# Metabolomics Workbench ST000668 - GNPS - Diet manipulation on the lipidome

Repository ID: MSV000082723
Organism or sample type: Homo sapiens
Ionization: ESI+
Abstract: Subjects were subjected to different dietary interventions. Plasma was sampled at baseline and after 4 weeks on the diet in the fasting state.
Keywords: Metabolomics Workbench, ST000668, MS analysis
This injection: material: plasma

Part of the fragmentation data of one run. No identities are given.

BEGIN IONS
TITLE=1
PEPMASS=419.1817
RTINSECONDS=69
173.1318 52
187.1097 30
201.1239 31
215.1453 52
219.1392 56
256.2612 85
274.2744 999
279.1617 44
301.1422 194
313.1165 28
313.1241 52
369.1843 95
386.2119 30
419.1817 326
END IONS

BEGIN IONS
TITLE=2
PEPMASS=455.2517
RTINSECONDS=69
59.0624 999
201.1240 76
256.2654 163
274.2746 950
283.1760 119
301.1397 274
313.1209 160
324.2090 71
373.1818 131
386.2142 55
419.1849 641
423.3350 145
440.3612 95
455.2569 263
END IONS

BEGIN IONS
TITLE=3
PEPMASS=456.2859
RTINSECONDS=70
59.0615 190
156.1348 160
201.1220 91
215.1439 82
274.2728 999
283.1736 67
301.1388 155
313.1192 95
324.2175 77
386.2115 53
419.1827 411
423.3281 99
440.3543 212
456.2800 198
END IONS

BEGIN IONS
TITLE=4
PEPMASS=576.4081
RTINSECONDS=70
124.9989 30
184.0733 999
258.1065 28
274.2738 35
419.1808 42
456.2857 23
473.2674 56
476.3122 33
494.3227 347
502.3265 48
520.3392 853
576.4062 95
END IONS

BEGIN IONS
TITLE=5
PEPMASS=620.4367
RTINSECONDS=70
184.0730 684
419.1881 36
423.3370 30
456.2836 48
473.2644 53
476.3079 45
494.3240 316
502.3234 30
503.2299 41
520.3405 999
559.3840 46
576.4144 223
603.4102 30
620.4316 133
END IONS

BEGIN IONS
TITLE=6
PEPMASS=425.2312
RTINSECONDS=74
133.0634 236
135.0804 190
157.0972 46
161.0944 77
199.0732 39
199.1086 51
207.1021 267
263.1284 234
291.1591 79
395.9198 37
397.1991 999
399.2043 76
399.2547 96
399.3209 37
END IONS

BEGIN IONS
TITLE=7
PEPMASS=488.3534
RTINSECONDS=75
119.0852 148
133.0646 999
135.0798 134
184.0725 185
207.1024 124
231.1022 243
249.1120 923
263.1280 107
291.1592 121
309.1688 201
397.2010 578
481.1979 417
482.2010 152
482.3220 312
END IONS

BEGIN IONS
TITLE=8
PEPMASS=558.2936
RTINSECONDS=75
146.9814 28
337.2745 85
371.2288 22
385.2751 33
483.2464 398
488.3008 27
499.2215 131
525.1842 25
526.2908 80
542.3201 999
542.4240 72
558.2933 676
END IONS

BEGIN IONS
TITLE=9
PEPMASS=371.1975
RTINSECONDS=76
57.0735 24
59.0647 124
71.0509 109
83.0490 29
133.0642 999
159.0212 201
215.0810 190
371.1945 948
END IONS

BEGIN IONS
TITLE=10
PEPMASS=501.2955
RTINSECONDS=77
59.0625 996
133.0641 42
159.0193 80
215.0817 32
233.1261 41
249.1179 43
337.2738 592
371.1970 313
405.1688 183
460.2778 51
465.2238 437
465.3330 58
476.7661 29
478.3175 999
END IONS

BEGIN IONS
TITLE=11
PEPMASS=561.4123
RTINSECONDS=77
337.2729 765
371.1967 482
405.1621 204
451.1638 82
457.2312 308
465.2261 732
478.2867 280
478.3188 999
501.2925 860
501.3879 72
516.3020 555
516.3331 129
516.3848 233
561.4040 106
END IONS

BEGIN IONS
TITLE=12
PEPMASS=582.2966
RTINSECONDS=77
337.2722 141
371.1941 56
405.1616 56
465.2213 138
478.2870 47
478.3184 172
501.2910 103
507.2464 436
516.3173 169
523.2205 72
561.3020 73
561.4099 88
566.3208 999
582.2945 275
END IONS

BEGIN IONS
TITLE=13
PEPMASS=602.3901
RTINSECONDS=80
124.9994 69
184.0732 999
337.2737 44
443.2519 22
502.3278 227
520.3389 928
544.3390 380
602.3881 42
END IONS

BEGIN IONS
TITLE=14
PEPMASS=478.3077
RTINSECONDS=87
62.0622 23
263.2369 37
306.2783 77
337.2739 999
417.2391 37
434.2570 29
460.2820 313
END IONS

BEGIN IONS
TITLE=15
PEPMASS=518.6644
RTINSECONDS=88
146.9811 118
184.0729 486
313.2737 151
459.2464 330
478.3268 56
496.3389 999
END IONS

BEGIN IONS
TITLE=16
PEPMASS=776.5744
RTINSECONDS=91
133.0851 33
177.1108 22
503.3044 138
591.3561 74
644.4899 58
671.4898 22
688.5181 999
759.5450 21
776.5700 672
END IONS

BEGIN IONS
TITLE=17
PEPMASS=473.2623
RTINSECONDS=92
59.0624 999
119.0855 120
473.2640 657
END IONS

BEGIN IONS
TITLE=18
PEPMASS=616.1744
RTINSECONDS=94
184.0726 109
359.2058 27
361.2727 23
443.2769 32
473.2618 20
473.3472 25
485.3469 86
490.3270 31
498.1484 21
502.2941 85
502.3683 217
508.3383 466
557.1619 147
616.1744 999
END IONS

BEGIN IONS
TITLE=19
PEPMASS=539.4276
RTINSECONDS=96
177.1111 34
283.1743 211
332.3282 108
363.2874 25
447.3581 33
451.3613 112
468.3891 259
475.2208 194
504.3223 33
504.4112 35
521.4267 45
532.5834 34
534.2943 999
534.3506 107
END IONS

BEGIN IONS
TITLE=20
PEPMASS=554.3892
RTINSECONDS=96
104.1084 22
184.0719 210
283.1745 93
332.3316 41
415.2072 23
451.3632 23
460.2645 23
468.3900 157
475.2196 126
478.3296 60
496.3396 999
504.3061 22
534.2952 549
554.3946 95
END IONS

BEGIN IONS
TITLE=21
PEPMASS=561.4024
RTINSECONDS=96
133.0856 47
177.1118 42
283.1727 22
327.2022 22
371.2268 367
496.3387 141
498.3416 21
521.4171 50
534.2949 64
539.4175 58
556.4412 999
561.4008 227
END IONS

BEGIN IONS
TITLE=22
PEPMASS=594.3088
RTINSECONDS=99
104.1066 24
184.0727 17
216.9780 17
327.2005 206
437.1971 24
449.1989 45
475.2118 31
478.2600 62
495.3894 60
496.3387 16
512.4137 686
533.3415 781
534.2844 94
594.3062 999
END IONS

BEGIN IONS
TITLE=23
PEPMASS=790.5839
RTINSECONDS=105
133.0856 27
177.1116 20
547.3322 45
591.3580 113
746.5624 313
773.5613 13
790.5888 999
END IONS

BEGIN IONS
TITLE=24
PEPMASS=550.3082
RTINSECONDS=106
59.0618 47
115.0550 49
117.0723 51
119.0855 999
133.0641 229
135.0800 82
184.0714 148
235.1465 47
237.1634 232
279.1212 52
309.1325 175
478.3300 100
496.3357 752
533.2897 628
END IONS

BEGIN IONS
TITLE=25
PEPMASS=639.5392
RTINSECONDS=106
133.0635 81
184.0722 193
229.0005 92
237.1635 288
279.1220 104
297.1315 74
309.1349 138
413.1886 123
496.3385 738
531.5855 95
533.2863 999
550.3086 977
576.4716 116
639.5397 533
END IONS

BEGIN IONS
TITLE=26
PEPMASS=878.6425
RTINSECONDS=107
133.0856 21
177.1112 23
459.2796 193
658.5089 999
878.6372 273
END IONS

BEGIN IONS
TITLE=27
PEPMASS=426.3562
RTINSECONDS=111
85.0283 63
133.0853 165
177.1116 119
195.1230 481
239.1488 901
325.2085 73
341.2679 88
363.3097 436
380.3344 203
385.2906 550
407.3354 496
409.3382 79
424.3617 586
426.3548 999
END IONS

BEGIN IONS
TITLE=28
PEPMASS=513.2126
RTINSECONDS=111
195.1226 204
239.1477 516
325.2116 57
341.2658 45
363.3101 216
380.2558 41
380.3334 141
385.2927 370
407.3355 370
424.3653 428
426.3580 999
457.1520 577
496.4010 51
513.2115 250
END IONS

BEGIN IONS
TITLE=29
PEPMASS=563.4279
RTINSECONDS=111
195.1232 70
239.1497 183
339.2508 293
363.3106 150
380.3371 69
385.2915 215
407.3373 172
424.3633 254
426.3580 554
457.1498 754
513.2128 259
513.3581 79
513.4202 187
563.4280 999
END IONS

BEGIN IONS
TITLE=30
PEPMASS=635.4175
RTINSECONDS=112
133.0865 26
177.1120 29
415.2541 263
597.4566 32
614.4841 999
635.4130 204
END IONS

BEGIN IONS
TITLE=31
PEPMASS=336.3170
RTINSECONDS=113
57.0708 27
59.0625 28
69.0753 25
89.0601 192
133.0873 146
135.1124 21
151.0966 999
169.1541 24
319.2863 191
336.3177 155
END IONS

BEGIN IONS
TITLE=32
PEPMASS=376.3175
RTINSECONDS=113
133.0855 99
133.0982 34
147.0949 39
151.0963 999
319.2857 236
336.3159 161
376.3185 254
END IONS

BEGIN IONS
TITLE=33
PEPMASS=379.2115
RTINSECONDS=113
133.0878 52
151.0961 999
153.0432 20
169.1594 138
319.1945 85
319.2836 258
319.3088 73
336.3184 207
336.3362 97
337.1912 58
337.2090 308
355.2103 23
376.2549 32
376.3178 507
END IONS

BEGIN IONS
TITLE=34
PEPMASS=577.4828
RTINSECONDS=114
133.0855 25
177.1115 27
371.2263 309
485.2643 48
522.3531 56
544.3378 125
553.4305 38
560.3081 40
570.4556 999
577.4769 38
END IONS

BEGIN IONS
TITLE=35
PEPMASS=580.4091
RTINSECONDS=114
184.0728 20
371.2272 280
485.2605 57
522.3553 223
544.3358 148
553.4299 47
560.3077 47
570.4553 999
577.4143 50
577.4830 84
580.4056 32
END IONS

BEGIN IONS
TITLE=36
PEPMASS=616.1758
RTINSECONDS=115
133.0856 214
177.1111 136
371.2264 181
415.2522 446
416.2569 704
417.2549 134
522.3531 255
544.3355 105
560.3020 56
570.4551 999
577.4812 107
593.3928 134
598.4573 122
616.1733 352
END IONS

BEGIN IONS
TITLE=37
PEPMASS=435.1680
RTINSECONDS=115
117.0113 144
135.0198 69
137.1305 69
147.0207 269
149.0224 144
166.0991 114
183.0445 579
187.1153 40
191.0998 41
229.0021 996
409.3311 999
435.1649 577
END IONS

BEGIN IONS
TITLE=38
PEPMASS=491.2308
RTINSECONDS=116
165.0305 73
183.0413 112
184.0744 46
229.0025 237
240.0992 23
339.2899 226
379.1057 41
435.1693 530
462.2964 62
480.3427 999
491.2344 63
END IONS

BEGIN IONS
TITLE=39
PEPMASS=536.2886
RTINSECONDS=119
165.0315 34
183.0414 59
229.0017 149
379.1050 31
435.1679 414
491.2308 102
501.3936 27
502.3223 45
505.3444 70
522.3521 30
523.3578 891
531.2759 56
531.3864 999
536.2903 75
END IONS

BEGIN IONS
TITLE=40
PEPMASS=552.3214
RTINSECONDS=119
165.0301 51
183.0400 69
229.0012 257
379.1058 66
435.1679 999
455.1340 54
491.2327 199
501.3934 76
505.3427 44
523.3580 913
531.3857 844
536.2850 148
536.3636 44
552.3240 69
END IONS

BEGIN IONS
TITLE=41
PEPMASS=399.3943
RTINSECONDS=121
59.0648 33
149.0226 999
167.0321 187
175.1499 27
191.0666 59
209.0830 81
279.1571 69
301.2758 26
319.2995 85
336.3268 276
381.3136 24
391.2188 72
391.2808 157
399.3949 54
END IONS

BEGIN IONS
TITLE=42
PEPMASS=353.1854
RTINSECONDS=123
55.0567 273
57.0703 212
83.0506 466
95.0866 80
122.1041 136
135.1190 285
141.1223 97
147.1114 248
336.2993 75
336.3329 75
353.1858 999
END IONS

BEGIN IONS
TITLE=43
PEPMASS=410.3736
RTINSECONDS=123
59.0625 999
59.0804 127
134.0981 73
147.1171 148
150.1388 58
211.0527 137
336.2932 159
353.1882 660
353.2110 89
353.3242 319
END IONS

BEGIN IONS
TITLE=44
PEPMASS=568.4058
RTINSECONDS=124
119.0854 98
133.0648 46
184.0732 77
263.1278 129
307.1199 24
397.2003 100
411.1805 60
489.2386 52
492.3450 47
510.3548 494
531.2739 999
548.3049 337
548.3697 116
568.4088 38
END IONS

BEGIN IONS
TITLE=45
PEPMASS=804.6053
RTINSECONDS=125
133.0857 25
531.2725 106
576.3306 160
589.3260 999
589.4409 21
591.3568 56
804.6038 517
END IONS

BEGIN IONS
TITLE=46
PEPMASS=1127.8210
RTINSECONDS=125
510.3539 26
531.2719 71
532.3365 226
533.3414 146
576.3302 126
589.3264 605
591.3572 114
804.6023 999
1127.8245 220
END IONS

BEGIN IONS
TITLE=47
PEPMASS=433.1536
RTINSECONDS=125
147.0192 52
147.1156 115
215.1434 56
223.0527 136
244.9995 105
271.2038 86
279.1121 82
317.2886 45
321.0262 109
335.1745 130
335.2919 325
352.3218 471
377.0911 338
433.1541 999
END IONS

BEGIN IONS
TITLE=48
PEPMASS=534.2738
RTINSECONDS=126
244.9969 21
321.0282 31
327.2012 55
327.2881 48
377.0925 120
433.1540 562
473.2629 540
489.2138 72
526.4299 282
532.2770 78
532.3368 999
534.2731 309
END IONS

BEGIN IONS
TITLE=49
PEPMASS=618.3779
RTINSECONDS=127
88.1127 450
377.0947 47
433.1526 285
456.1415 20
473.2638 128
475.2659 20
489.2115 19
526.4299 78
532.2733 39
532.3352 324
534.2728 147
534.3415 29
553.2538 709
618.3777 999
END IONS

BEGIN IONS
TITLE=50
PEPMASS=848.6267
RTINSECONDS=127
133.0851 31
177.1105 29
433.1517 30
532.3391 37
534.2731 22
547.3295 124
553.2544 100
618.3776 233
618.4762 31
635.3824 46
760.5751 999
848.6274 407
END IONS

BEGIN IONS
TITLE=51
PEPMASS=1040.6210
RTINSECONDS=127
510.3550 999
618.3757 30
760.5750 173
848.6286 154
1040.6193 157
END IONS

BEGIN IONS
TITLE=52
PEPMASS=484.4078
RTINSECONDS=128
133.0842 513
134.0868 219
239.1483 771
283.1735 150
284.1761 187
413.3452 361
431.3423 185
449.3532 212
449.3643 165
466.3817 144
466.4107 884
467.3781 144
484.4026 143
484.4142 999
END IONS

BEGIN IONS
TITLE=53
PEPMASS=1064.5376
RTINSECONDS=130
119.0857 23
397.1997 54
411.1779 35
511.1989 30
511.3593 129
531.1669 23
531.2737 730
531.3848 114
532.3353 62
533.3397 65
534.3436 41
576.3320 999
632.3929 371
1064.5413 91
END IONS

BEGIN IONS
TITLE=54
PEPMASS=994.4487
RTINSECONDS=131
133.0854 29
177.1121 44
195.1222 902
377.0908 146
377.3259 792
394.3518 463
433.1540 292
489.2147 999
506.2417 361
549.2708 23
865.2991 70
921.3594 63
977.4327 55
994.4527 338
END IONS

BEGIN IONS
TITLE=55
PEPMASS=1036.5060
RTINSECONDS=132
119.0848 32
307.1171 20
377.0908 21
377.3253 29
397.1997 57
411.1795 26
433.1526 41
489.2151 135
506.2400 51
531.2731 999
548.2990 470
994.4491 62
1036.5071 350
END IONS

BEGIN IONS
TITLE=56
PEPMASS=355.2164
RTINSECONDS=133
56.9643 29
295.1966 98
301.1418 66
301.2104 999
313.2044 751
331.2152 673
END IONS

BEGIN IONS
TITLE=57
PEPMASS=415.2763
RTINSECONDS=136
119.0849 24
133.0839 47
151.0958 999
313.2066 74
331.2148 86
333.2986 159
350.3225 117
END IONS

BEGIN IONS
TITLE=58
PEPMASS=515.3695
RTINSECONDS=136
147.0201 83
151.0954 49
165.0301 79
313.2047 53
321.0274 392
331.2151 66
333.3000 63
377.0904 999
415.2895 40
433.1529 504
437.1504 47
489.2153 855
506.2430 151
506.3562 75
END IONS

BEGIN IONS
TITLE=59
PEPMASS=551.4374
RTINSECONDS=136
119.0862 87
120.0878 73
146.9808 107
313.2029 82
321.0280 181
341.3033 179
377.0924 526
433.1534 260
487.2782 312
489.2150 570
506.2476 129
534.2802 102
546.3523 999
551.4361 59
END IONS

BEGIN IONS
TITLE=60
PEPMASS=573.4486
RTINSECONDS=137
313.2033 24
321.0274 25
331.2164 21
341.3007 28
377.0924 104
433.1525 65
471.1957 28
487.2824 51
489.2158 147
534.2887 35
546.3535 237
546.4255 26
553.2543 999
573.4526 30
END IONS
